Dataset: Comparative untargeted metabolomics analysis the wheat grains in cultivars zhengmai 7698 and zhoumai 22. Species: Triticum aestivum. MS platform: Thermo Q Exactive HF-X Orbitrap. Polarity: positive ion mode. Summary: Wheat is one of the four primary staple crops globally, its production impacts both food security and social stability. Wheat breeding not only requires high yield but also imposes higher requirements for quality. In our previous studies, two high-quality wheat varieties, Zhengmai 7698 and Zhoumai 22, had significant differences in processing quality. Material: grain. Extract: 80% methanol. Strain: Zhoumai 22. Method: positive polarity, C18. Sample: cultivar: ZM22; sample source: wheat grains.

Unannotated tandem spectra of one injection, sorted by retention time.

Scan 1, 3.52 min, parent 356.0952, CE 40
[356.096, 999] [300.953, 115] [300.988, 80] [273.056, 70] [127.153, 67] [181.970, 67] [82.922, 59] [116.885, 57]
[65.984, 50]

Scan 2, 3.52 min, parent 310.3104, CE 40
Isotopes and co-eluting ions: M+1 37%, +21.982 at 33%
[310.309, 999] [215.887, 440] [136.076, 323] [215.849, 290] [219.871, 254] [181.065, 218] [300.977, 212] [180.888, 208]
[69.070, 183] [277.877, 178] [209.883, 172] [293.282, 152] [95.086, 142] [135.117, 141]

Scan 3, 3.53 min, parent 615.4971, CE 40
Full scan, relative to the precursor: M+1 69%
[615.494, 999] [300.972, 372] [201.010, 124] [264.753, 113] [162.890, 107]

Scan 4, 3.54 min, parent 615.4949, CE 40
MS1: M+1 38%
[615.494, 999] [300.965, 330] [186.079, 117] [613.749, 111]

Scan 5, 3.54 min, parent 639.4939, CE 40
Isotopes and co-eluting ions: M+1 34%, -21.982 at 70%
[639.497, 999] [220.104, 950] [220.079, 321] [602.638, 242] [300.952, 228] [304.676, 217] [619.060, 202] [63.062, 196]

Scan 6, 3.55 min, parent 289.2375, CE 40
[171.138, 999] [218.959, 908] [174.039, 899] [57.071, 702] [127.037, 275] [203.053, 207] [135.896, 182] [185.042, 174]
[86.097, 159] [232.220, 149]

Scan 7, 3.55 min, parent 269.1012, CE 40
[136.062, 999] [137.066, 801]

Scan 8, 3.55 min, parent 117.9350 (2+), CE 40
[217.376, 999] [59.074, 376] [56.943, 259] [58.066, 245] [72.938, 234] [90.948, 227] [99.936, 190] [74.953, 161]
[55.935, 152] [55.946, 151] [197.605, 133] [62.370, 132] [112.912, 130] [131.421, 126]

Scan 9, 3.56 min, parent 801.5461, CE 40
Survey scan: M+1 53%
[300.950, 999] [801.542, 941] [709.620, 369] [467.215, 292] [497.877, 283] [169.815, 280] [301.007, 279] [672.023, 274]
[260.888, 274] [502.044, 269] [182.234, 262] [98.093, 254]

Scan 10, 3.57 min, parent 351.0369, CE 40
[234.990, 999] [215.202, 558] [215.245, 491] [287.110, 438] [300.953, 282] [307.011, 272] [216.980, 246] [218.869, 241]
[158.976, 159] [82.884, 139]

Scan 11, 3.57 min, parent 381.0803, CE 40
[381.078, 999] [341.866, 128] [72.944, 83] [65.062, 82]

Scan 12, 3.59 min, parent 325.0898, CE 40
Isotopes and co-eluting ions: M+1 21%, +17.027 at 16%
[325.090, 999] [300.966, 235] [220.867, 114] [116.003, 113] [207.063, 107]
